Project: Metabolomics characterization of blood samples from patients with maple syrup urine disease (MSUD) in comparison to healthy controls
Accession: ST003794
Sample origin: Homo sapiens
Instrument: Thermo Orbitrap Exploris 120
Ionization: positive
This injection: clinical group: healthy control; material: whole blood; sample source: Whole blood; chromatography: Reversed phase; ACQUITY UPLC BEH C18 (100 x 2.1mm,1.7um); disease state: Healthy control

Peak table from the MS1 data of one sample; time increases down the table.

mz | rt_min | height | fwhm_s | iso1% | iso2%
644.3905 | 2.45 | 2.5e5 | 9 | 32 | -
598.4894 | 2.45 | 1.7e5 | 5 | 39 | -
459.3084 | 2.46 | 2.3e5 | 5 | - | -
547.3607 | 2.46 | 2.0e5 | 5 | - | -
658.4062 | 2.46 | 5.4e5 | 7 | 43 | -
808.5851 | 2.46 | 4.7e5 | 16 | - | -
575.4132 | 2.46 | 3.1e5 | 5 | 32 | -
806.5700 | 2.46 | 2.8e5 | 13 | - | -
804.5532 | 2.46 | 2.8e5 | 10 | 63 | -
503.3349 | 2.46 | 2.7e5 | 5 | - | -
623.4118 | 2.46 | 2.3e5 | 10 | - | -
619.4396 | 2.46 | 2.2e5 | 5 | 34 | -
694.4059 | 2.46 | 2.1e5 | 5 | 42 | -
591.3869 | 2.46 | 2.0e5 | 5 | - | -
90.9768 | 2.46 | 2.0e5 | 23 | - | -
616.1770 | 2.46 | 1.7e5 | 6 | 35 | -
487.3607 | 2.47 | 1.0e6 | 5 | - | -
510.4366 | 2.47 | 8.8e5 | 5 | 27 | -
531.3869 | 2.47 | 4.2e5 | 5 | 35 | -
554.4628 | 2.47 | 2.9e5 | 6 | 35 | -
151.0965 | 2.47 | 2.2e5 | 5 | - | -
532.3379 | 2.47 | 1.9e5 | 10 | - | -
101.0712 | 2.47 | 1.5e6 | 12 | 5 | -
399.3081 | 2.47 | 1.1e6 | 6 | - | -
423.3875 | 2.47 | 4.3e5 | 6 | - | -
466.4104 | 2.47 | 1.5e6 | 5 | 29 | -
377.3261 | 2.47 | 7.3e5 | 5 | 23 | -
580.3974 | 2.47 | 2.3e5 | 9 | - | -
378.3578 | 2.48 | 1.5e6 | 6 | 22 | -
488.3642 | 2.48 | 2.8e5 | 5 | - | -
400.3115 | 2.48 | 2.7e5 | 5 | - | -
421.3524 | 2.48 | 1.8e5 | 5 | - | -
606.4134 | 2.48 | 1.7e5 | 10 | 38 | -
422.3841 | 2.49 | 1.7e6 | 6 | - | -
672.4227 | 2.49 | 1.3e6 | 7 | 40 | -
350.3265 | 2.49 | 1.3e6 | 6 | 22 | -
784.5864 | 2.49 | 9.5e5 | 46 | - | -
355.2819 | 2.49 | 8.1e5 | 5 | 18 | -
360.2567 | 2.49 | 7.0e5 | 5 | 23 | -
701.5597 | 2.49 | 5.4e5 | 39 | 46 | -
675.5440 | 2.49 | 4.5e5 | 42 | 42 | -
333.3000 | 2.49 | 4.3e5 | 6 | 22 | -
809.5885 | 2.49 | 2.5e5 | 15 | - | -
440.3853 | 2.49 | 2.4e5 | 5 | - | -
660.4246 | 2.49 | 2.1e5 | 9 | - | -
688.3955 | 2.49 | 2.0e5 | 8 | 33 | -
729.5912 | 2.49 | 1.7e5 | 24 | - | -
703.5755 | 2.49 | 1.6e6 | 27 | 46 | 10
810.6016 | 2.49 | 6.9e5 | 25 | 52 | -
662.4399 | 2.49 | 3.3e5 | 9 | 35 | -
195.1227 | 2.49 | 2.8e5 | 40 | - | -
692.4503 | 2.49 | 2.7e5 | 8 | 46 | -
415.2820 | 2.49 | 1.9e5 | 5 | - | -
734.5707 | 2.49 | 1.9e5 | 44 | - | -
464.3137 | 2.49 | 1.8e5 | 15 | - | -
698.4385 | 2.49 | 1.7e5 | 11 | 43 | -
354.3367 | 2.50 | 3.0e5 | 4 | - | -
510.3556 | 2.51 | 7.7e5 | 16 | - | -
88.1123 | 2.52 | 1.6e6 | 4 | - | -
417.3363 | 2.52 | 2.0e5 | 5 | 38 | -
511.3592 | 2.53 | 2.4e5 | 14 | - | -
98.5122 | 2.56 | 5.4e5 | 5 | - | -
112.0182 | 2.56 | 2.4e5 | 10 | - | -
110.0202 | 2.57 | 1.2e6 | 6 | - | -
154.9902 | 2.57 | 2.3e5 | 6 | - | -
89.5068 | 2.57 | 2.1e5 | 5 | - | -
182.9851 | 2.57 | 6.1e5 | 6 | - | -
499.3717 | 2.57 | 1.9e5 | 4 | - | -
521.3845 | 2.57 | 1.7e5 | 3 | 51 | -
141.9586 | 2.57 | 1.6e5 | 7 | - | -
688.4554 | 2.58 | 2.1e5 | 11 | - | -
676.4552 | 2.58 | 3.1e5 | 12 | - | -
521.4201 | 2.58 | 1.8e5 | 4 | 38 | -
88.1123 | 2.59 | 1.6e6 | 12 | - | -
457.3501 | 2.59 | 5.2e5 | 9 | 25 | -
638.4035 | 2.59 | 2.7e5 | 10 | - | -
469.3887 | 2.59 | 2.4e5 | 5 | 35 | -
477.3583 | 2.60 | 2.1e5 | 4 | - | -
480.4260 | 2.61 | 3.3e5 | 8 | 28 | -
452.3947 | 2.62 | 1.5e6 | 8 | 25 | 4
436.3997 | 2.62 | 8.2e5 | 7 | 27 | -
413.3238 | 2.62 | 5.1e5 | 8 | - | -
391.3418 | 2.62 | 3.3e5 | 8 | - | -
716.5524 | 2.62 | 2.6e5 | 8 | 44 | -
364.3422 | 2.62 | 7.3e5 | 8 | 22 | -
392.3735 | 2.62 | 7.1e5 | 6 | 24 | -
672.5262 | 2.62 | 3.9e5 | 8 | - | -
369.2975 | 2.62 | 3.4e5 | 8 | 21 | -
628.4998 | 2.64 | 6.2e5 | 8 | 39 | 8
673.5293 | 2.64 | 1.8e5 | 9 | 29 | -
540.4473 | 2.65 | 9.1e5 | 8 | - | -
584.4736 | 2.65 | 7.6e5 | 8 | 32 | 9
846.5493 | 2.65 | 2.1e5 | 15 | - | -
541.4507 | 2.66 | 3.3e5 | 4 | - | -
496.4208 | 2.66 | 1.1e6 | 8 | 29 | 6
808.5690 | 2.67 | 3.0e5 | 2 | 45 | -
202.0777 | 2.69 | 1.8e6 | 9 | - | -
622.4082 | 2.69 | 9.3e5 | 11 | 34 | -
482.3607 | 2.69 | 9.3e5 | 16 | - | -
785.5895 | 2.69 | 4.9e5 | 45 | - | -
664.4190 | 2.69 | 3.4e5 | 11 | 37 | -
628.1950 | 2.69 | 3.4e5 | 3 | 46 | 35
84.2861 | 2.69 | 3.2e5 | 36 | - | -
388.2880 | 2.69 | 3.0e5 | 5 | 29 | -
608.3928 | 2.69 | 2.5e5 | 21 | - | -
501.3763 | 2.69 | 2.4e5 | 10 | - | -
207.1591 | 2.69 | 2.2e5 | 74 | - | -
868.5323 | 2.69 | 2.0e5 | 5 | - | -
688.3956 | 2.69 | 2.0e5 | 4 | 43 | -
844.5333 | 2.69 | 1.9e5 | 14 | - | -
84.5100 | 2.69 | 1.9e5 | 20 | - | -
672.4219 | 2.69 | 1.6e6 | 4 | 36 | 6
783.5719 | 2.69 | 1.6e6 | 5 | - | -
644.3903 | 2.69 | 1.1e6 | 4 | 32 | 6
808.5833 | 2.69 | 1.0e6 | 5 | - | -
544.3377 | 2.69 | 6.8e5 | 4 | 29 | -
508.3763 | 2.69 | 4.9e5 | 18 | 35 | -
562.3273 | 2.69 | 4.7e5 | 5 | - | -
658.4061 | 2.69 | 4.1e5 | 4 | 40 | -
829.5404 | 2.69 | 3.6e5 | 8 | - | -
686.4007 | 2.69 | 3.5e5 | 4 | - | -
725.5575 | 2.69 | 3.5e5 | 5 | - | -
698.4375 | 2.69 | 3.4e5 | 3 | 33 | -
532.3377 | 2.69 | 3.2e5 | 3 | - | -
798.5430 | 2.69 | 3.2e5 | 5 | - | -
797.5299 | 2.69 | 2.8e5 | 5 | - | -
630.3747 | 2.69 | 2.3e5 | 3 | 32 | -
251.1853 | 2.69 | 2.0e5 | 55 | - | -
766.5740 | 2.69 | 2.0e5 | 7 | - | -
710.4375 | 2.69 | 1.9e5 | 3 | - | -
722.4376 | 2.69 | 1.8e5 | 5 | - | -
724.4538 | 2.69 | 1.7e5 | 3 | 34 | -
236.1677 | 2.69 | 1.7e5 | 7 | - | -
723.5418 | 2.69 | 1.6e5 | 5 | - | -
563.4285 | 2.69 | 1.6e5 | 3 | - | -
804.5539 | 2.70 | 4.9e5 | 5 | 55 | -
807.5730 | 2.70 | 3.3e5 | 5 | - | -
425.2147 | 2.70 | 3.0e5 | 7 | - | -
834.5266 | 2.70 | 2.2e5 | 5 | - | -
616.3589 | 2.70 | 2.0e5 | 3 | - | -
207.1240 | 2.70 | 1.7e5 | 81 | - | -
534.2959 | 2.70 | 5.0e5 | 4 | 26 | -
716.4480 | 2.70 | 2.3e5 | 5 | 38 | -
504.3427 | 2.70 | 7.8e5 | 4 | 27 | -
826.5215 | 2.70 | 3.0e5 | 5 | 52 | -
836.5419 | 2.70 | 2.9e5 | 5 | 56 | -
832.5846 | 2.70 | 2.5e5 | 5 | - | -
483.3641 | 2.70 | 2.4e5 | 18 | - | -
86.7285 | 2.70 | 2.2e5 | 5 | - | -
754.5368 | 2.70 | 1.8e5 | 5 | - | -
830.5535 | 2.71 | 7.1e5 | 20 | - | -
828.5372 | 2.71 | 6.1e5 | 9 | - | -
796.5264 | 2.71 | 5.2e5 | 6 | - | -
809.5888 | 2.71 | 5.2e5 | 5 | - | -
530.3584 | 2.71 | 4.3e5 | 4 | 31 | -
850.5213 | 2.71 | 3.4e5 | 5 | 53 | -
700.4542 | 2.71 | 3.1e5 | 6 | - | -
526.3776 | 2.71 | 3.1e5 | 17 | - | -
806.5686 | 2.71 | 6.1e5 | 5 | - | -
708.5120 | 2.71 | 3.5e5 | 9 | - | -
810.5265 | 2.71 | 2.3e5 | 7 | - | -
854.5535 | 2.71 | 2.1e5 | 9 | - | -
694.4657 | 2.71 | 1.8e5 | 9 | 43 | -
409.3313 | 2.71 | 1.6e5 | 3 | - | -
680.4802 | 2.73 | 2.8e5 | 7 | - | -
831.5568 | 2.75 | 3.3e5 | 17 | - | -
686.4378 | 2.75 | 3.1e5 | 7 | 37 | -
664.4558 | 2.75 | 3.4e5 | 12 | - | -
852.5373 | 2.75 | 3.2e5 | 8 | - | -
709.5152 | 2.75 | 1.7e5 | 9 | 36 | -
83.0605 | 2.76 | 3.2e5 | 1 | - | -
788.6135 | 2.76 | 2.9e5 | 45 | 42 | -
111.0919 | 2.76 | 2.0e5 | 1 | - | -
310.3105 | 2.76 | 8.9e5 | 5 | - | -
336.3261 | 2.78 | 5.5e5 | 5 | 21 | -
536.1656 | 2.78 | 3.3e5 | 9 | 43 | 27
284.2948 | 2.79 | 1.2e6 | 6 | 19 | -
627.1022 | 2.79 | 2.2e5 | 4 | 74 | -
598.0858 | 2.79 | 2.1e5 | 6 | - | -
612.4267 | 2.79 | 1.9e5 | 5 | 103 | -
311.3137 | 2.79 | 1.7e5 | 5 | - | -
583.0759 | 2.80 | 2.2e5 | 5 | 87 | -
441.3339 | 2.80 | 1.7e5 | 4 | 33 | -
568.4005 | 2.80 | 2.3e5 | 5 | 109 | -
597.7513 | 2.80 | 2.0e5 | 5 | - | -
553.7251 | 2.81 | 2.3e5 | 4 | 21 | -
419.3520 | 2.81 | 3.1e5 | 5 | - | -
598.4893 | 2.82 | 2.1e5 | 4 | 36 | -
642.5155 | 2.82 | 1.6e5 | 4 | 37 | -
539.0497 | 2.82 | 2.1e5 | 4 | 85 | -
554.0595 | 2.82 | 2.0e5 | 5 | - | -
806.5530 | 2.83 | 2.8e5 | 21 | - | -
777.5452 | 2.83 | 1.8e5 | 5 | 82 | -
733.5188 | 2.83 | 3.0e5 | 4 | 66 | -
554.4629 | 2.83 | 2.7e5 | 5 | 31 | -
756.0332 | 2.83 | 2.4e5 | 3 | - | -
422.3841 | 2.83 | 2.3e5 | 5 | 30 | -
388.2880 | 2.84 | 4.2e5 | 6 | 26 | -
510.4366 | 2.84 | 2.8e5 | 5 | 32 | -
88.1123 | 2.84 | 1.8e6 | 15 | - | -
202.0777 | 2.84 | 1.7e6 | 1 | - | -
786.5287 | 2.84 | 1.6e5 | 18 | 61 | -
808.5691 | 2.85 | 5.8e5 | 19 | 48 | -
116.1436 | 2.85 | 5.3e5 | 59 | - | -
466.4103 | 2.85 | 3.2e5 | 4 | 29 | -
711.5056 | 2.85 | 2.7e5 | 4 | 87 | -
689.9940 | 2.85 | 2.1e5 | 4 | 59 | -
755.5313 | 2.85 | 1.9e5 | 4 | - | -
101.0712 | 2.85 | 1.2e6 | 9 | - | -
689.4923 | 2.86 | 3.0e5 | 4 | - | -
645.4661 | 2.86 | 2.7e5 | 4 | 72 | -
667.4793 | 2.86 | 2.3e5 | 5 | 82 | -
391.2843 | 2.87 | 4.3e5 | 4 | 24 | -
623.4529 | 2.87 | 2.8e5 | 5 | 64 | -
490.3845 | 2.87 | 1.7e5 | 6 | - | -
99.0555 | 2.89 | 3.9e5 | 1 | - | -
83.0605 | 2.89 | 3.4e5 | 1 | - | -
601.4398 | 2.89 | 2.6e5 | 5 | 72 | -
87.0918 | 2.89 | 2.5e5 | 1 | - | -
111.0919 | 2.89 | 2.3e5 | 1 | - | -
113.1075 | 2.89 | 2.0e5 | 1 | - | -
123.0793 | 2.89 | 1.7e5 | 1 | - | -
69.0446 | 2.90 | 6.6e5 | 70 | - | -
579.4266 | 2.91 | 2.4e5 | 5 | 63 | -
557.4134 | 2.91 | 2.4e5 | 4 | 63 | -
202.0777 | 2.91 | 1.7e6 | 2 | - | -
513.3873 | 2.92 | 2.0e5 | 4 | 54 | -
535.4003 | 2.92 | 2.0e5 | 5 | 66 | -
678.4709 | 2.93 | 3.8e5 | 19 | 40 | -
101.0712 | 2.94 | 1.1e6 | 2 | - | -
202.0777 | 2.95 | 1.7e6 | 2 | - | -
82.0526 | 2.99 | 2.1e5 | 72 | - | -
101.0712 | 2.99 | 1.1e6 | 3 | - | -
519.4053 | 3.01 | 3.1e5 | 5 | 53 | -
88.1123 | 3.03 | 1.6e6 | 5 | - | -
130.1592 | 3.03 | 1.5e6 | 17 | - | -
83.0605 | 3.05 | 3.5e5 | 1 | - | -
99.0555 | 3.05 | 3.3e5 | 1 | - | -
123.0793 | 3.05 | 2.2e5 | 1 | - | -
87.0918 | 3.05 | 2.2e5 | 1 | - | -
111.0919 | 3.05 | 2.0e5 | 1 | - | -
113.1075 | 3.05 | 1.9e5 | 1 | - | -
130.1592 | 3.06 | 1.4e6 | 6 | - | -
518.3219 | 3.06 | 3.4e5 | 6 | 28 | -
809.5880 | 3.06 | 2.4e5 | 5 | - | -
837.5452 | 3.06 | 1.7e5 | 6 | - | -
806.5716 | 3.07 | 4.0e5 | 6 | 56 | -
810.5263 | 3.07 | 1.6e6 | 5 | 45 | -
546.3533 | 3.07 | 1.2e6 | 5 | 30 | -
808.5836 | 3.07 | 4.3e5 | 5 | - | -
700.4532 | 3.07 | 3.0e5 | 5 | 38 | 10
852.5372 | 3.07 | 2.3e5 | 6 | - | -
836.5418 | 3.08 | 3.2e5 | 7 | - | -
826.5002 | 3.09 | 2.2e5 | 6 | - | -
796.5258 | 3.09 | 2.2e5 | 6 | - | -
804.5543 | 3.09 | 2.1e5 | 5 | 52 | 26
768.5905 | 3.09 | 1.6e5 | 25 | - | -
202.0777 | 3.10 | 1.7e6 | 4 | - | -
828.5151 | 3.11 | 2.2e5 | 5 | 42 | -
548.4264 | 3.13 | 2.2e5 | 5 | 85 | -
101.0712 | 3.14 | 1.1e6 | 4 | - | -
110.0202 | 3.15 | 1.9e5 | 15 | - | -
202.0777 | 3.15 | 1.8e6 | 4 | - | -
385.3465 | 3.15 | 9.1e5 | 7 | 24 | -
832.5690 | 3.15 | 1.8e5 | 6 | - | -
814.5605 | 3.15 | 4.1e5 | 25 | 55 | -
182.9851 | 3.15 | 1.7e5 | 15 | - | -
80.0370 | 3.16 | 4.3e5 | 85 | - | -
808.5698 | 3.17 | 3.5e5 | 16 | - | -
619.4912 | 3.17 | 2.2e5 | 8 | - | -
823.6586 | 3.17 | 1.6e5 | 3 | 63 | -
202.0777 | 3.20 | 1.7e6 | 2 | - | -
83.0605 | 3.20 | 5.5e5 | 1 | - | -
99.0555 | 3.20 | 3.8e5 | 1 | - | -
123.0793 | 3.20 | 2.5e5 | 1 | - | -
111.0919 | 3.20 | 2.1e5 | 1 | - | -
592.7543 | 3.21 | 1.7e5 | 7 | - | -
577.7443 | 3.21 | 1.8e5 | 7 | - | -
563.0689 | 3.23 | 1.6e5 | 8 | 95 | -
202.0777 | 3.24 | 1.8e6 | 2 | - | -
747.5345 | 3.25 | 2.5e5 | 7 | - | -
769.5461 | 3.26 | 2.0e5 | 6 | 97 | -
792.5660 | 3.26 | 2.8e5 | 20 | - | -
130.1592 | 3.27 | 1.4e6 | 12 | - | -
116.1436 | 3.27 | 5.8e5 | 21 | - | -
703.5081 | 3.27 | 3.0e5 | 6 | 85 | -
725.5209 | 3.27 | 2.9e5 | 6 | 71 | -
681.4948 | 3.28 | 3.7e5 | 6 | 65 | -
146.9804 | 3.28 | 1.6e6 | 9 | - | -
425.3391 | 3.28 | 2.6e5 | 4 | 29 | -
202.0777 | 3.29 | 1.6e6 | 2 | - | -
403.3570 | 3.29 | 3.8e5 | 5 | 34 | -
748.0358 | 3.29 | 2.0e5 | 5 | - | -
637.9702 | 3.29 | 2.3e5 | 5 | - | -
659.4818 | 3.29 | 3.2e5 | 6 | 76 | -
101.0712 | 3.30 | 1.2e6 | 9 | - | -
637.4685 | 3.31 | 3.3e5 | 5 | - | -
615.9570 | 3.31 | 2.4e5 | 5 | - | -
577.4474 | 3.33 | 3.3e5 | 7 | 60 | -
101.0712 | 3.33 | 1.4e6 | 2 | - | -
615.4554 | 3.33 | 3.4e5 | 4 | 30 | -
593.4423 | 3.33 | 3.1e5 | 5 | 70 | -
571.4291 | 3.33 | 2.6e5 | 5 | 76 | -
549.4160 | 3.33 | 1.8e5 | 6 | 72 | -
527.4029 | 3.37 | 1.8e5 | 4 | 47 | -
103.1313 | 3.38 | 1.0e6 | 1 | - | -
130.1591 | 3.38 | 1.6e6 | 4 | - | -
86.0966 | 3.39 | 9.1e5 | 5 | - | -
252.2170 | 3.40 | 2.3e5 | 16 | 20 | -
146.9804 | 3.41 | 1.7e6 | 3 | - | -
103.1313 | 3.41 | 1.2e6 | 9 | - | -
86.0966 | 3.41 | 1.0e6 | 2 | - | -
116.1072 | 3.42 | 3.8e5 | 78 | - | -
202.0777 | 3.44 | 1.6e6 | 2 | - | -
130.1592 | 3.45 | 1.8e6 | 8 | - | -
86.0966 | 3.45 | 1.1e6 | 8 | 5 | -
121.9663 | 3.46 | 2.2e5 | 8 | - | -
116.1072 | 3.47 | 4.7e5 | 5 | - | -
201.2325 | 3.47 | 2.0e5 | 9 | - | -
202.0777 | 3.48 | 1.6e6 | 4 | - | -
118.1228 | 3.49 | 5.9e5 | 13 | - | -
125.0904 | 3.49 | 2.6e5 | 88 | - | -
248.1699 | 3.49 | 2.6e5 | 8 | - | -
173.2012 | 3.51 | 9.7e5 | 11 | - | -
143.1543 | 3.51 | 4.8e5 | 11 | 8 | -
167.1543 | 3.51 | 1.1e6 | 8 | - | -
608.9461 | 3.51 | 2.5e5 | 7 | - | -
88.0758 | 3.51 | 2.4e5 | 15 | - | -
188.9576 | 3.51 | 1.8e5 | 9 | - | -
273.1672 | 3.53 | 4.3e5 | 13 | - | -
90.9768 | 3.54 | 1.7e6 | 5 | - | -
141.1387 | 3.54 | 3.3e5 | 8 | - | -
229.1410 | 3.55 | 9.0e5 | 12 | - | -
265.1771 | 3.56 | 4.2e5 | 5 | 15 | -
116.1072 | 3.56 | 4.5e5 | 5 | - | -
326.8767 | 3.57 | 2.3e5 | 8 | - | -
90.9768 | 3.58 | 1.7e6 | 3 | - | -
425.2147 | 3.58 | 5.0e5 | 10 | 21 | -
242.9255 | 3.58 | 3.9e5 | 7 | - | -
108.0810 | 3.59 | 1.7e5 | 3 | - | -
173.0784 | 3.60 | 2.4e5 | 5 | - | -
240.1806 | 3.60 | 1.8e5 | 5 | - | -
158.9641 | 3.60 | 9.6e5 | 9 | - | -
362.9264 | 3.60 | 5.7e5 | 7 | - | -
294.9389 | 3.60 | 4.0e5 | 7 | - | -
430.9138 | 3.60 | 3.7e5 | 6 | - | -
114.0915 | 3.60 | 3.2e5 | 2 | - | -
158.0965 | 3.60 | 2.8e5 | 2 | - | -
215.1254 | 3.60 | 2.7e5 | 12 | - | -
498.9014 | 3.60 | 1.7e5 | 5 | - | -
217.1046 | 3.60 | 8.4e5 | 5 | - | -
165.1135 | 3.60 | 4.5e5 | 6 | - | -
195.1227 | 3.60 | 2.0e5 | 4 | - | -
102.0341 | 3.61 | 4.2e5 | 1 | - | -
804.5525 | 3.61 | 4.1e5 | 4 | 52 | -
794.5311 | 3.61 | 3.4e5 | 3 | 49 | -
230.1401 | 3.61 | 2.8e5 | 1 | - | -
125.0711 | 3.61 | 2.7e5 | 2 | - | -
880.5686 | 3.61 | 1.8e5 | 2 | - | -
774.5649 | 3.62 | 8.4e5 | 2 | 48 | -
166.0975 | 3.62 | 3.9e5 | 6 | - | -
766.5401 | 3.62 | 3.2e5 | 2 | - | -
774.5287 | 3.62 | 1.7e6 | 1 | 40 | -
504.3067 | 3.62 | 1.7e6 | 1 | 27 | -
772.5132 | 3.62 | 1.5e6 | 1 | 37 | -
788.5091 | 3.62 | 1.5e6 | 1 | 43 | -
718.5392 | 3.62 | 1.4e6 | 1 | 42 | -
798.5284 | 3.62 | 1.2e6 | 1 | 40 | -
729.5913 | 3.62 | 1.2e6 | 1 | 36 | -
772.5490 | 3.62 | 1.2e6 | 2 | 50 | -
118.0865 | 3.62 | 1.2e6 | 2 | - | -
689.5597 | 3.62 | 1.2e6 | 1 | 49 | -
850.5807 | 3.62 | 1.1e6 | 1 | 47 | -
810.6012 | 3.62 | 1.1e6 | 2 | 53 | -
716.5232 | 3.62 | 1.1e6 | 1 | 44 | -
834.5495 | 3.62 | 1.1e6 | 1 | 52 | 53
89.8417 | 3.62 | 1.1e6 | 1 | - | -
748.5123 | 3.62 | 1.1e6 | 1 | 39 | -
864.5597 | 3.62 | 1.0e6 | 1 | 53 | 22
800.5443 | 3.62 | 1.0e6 | 1 | 51 | -
858.5848 | 3.62 | 1.0e6 | 1 | 44 | -
829.6803 | 3.62 | 9.7e5 | 1 | 52 | -
792.5389 | 3.62 | 9.6e5 | 1 | 61 | -
740.5228 | 3.62 | 9.6e5 | 1 | 43 | -
468.3450 | 3.62 | 9.2e5 | 1 | - | -
742.5395 | 3.62 | 9.1e5 | 1 | 43 | -
811.6694 | 3.62 | 9.0e5 | 1 | 69 | -
744.5551 | 3.62 | 8.4e5 | 1 | 47 | -
756.5185 | 3.62 | 8.2e5 | 1 | - | -
752.5594 | 3.62 | 8.0e5 | 1 | 47 | -
796.5110 | 3.62 | 8.0e5 | 1 | 39 | -
818.5553 | 3.62 | 7.9e5 | 1 | 40 | -
592.3978 | 3.62 | 7.8e5 | 1 | - | -
550.3870 | 3.62 | 7.6e5 | 1 | - | -
724.5279 | 3.62 | 7.4e5 | 1 | - | -
850.5444 | 3.62 | 7.3e5 | 1 | 44 | 93
812.5072 | 3.62 | 7.3e5 | 1 | - | -
504.3427 | 3.62 | 7.3e5 | 2 | 28 | -
488.3114 | 3.62 | 7.1e5 | 1 | - | -
766.5210 | 3.62 | 7.1e5 | 1 | 50 | -
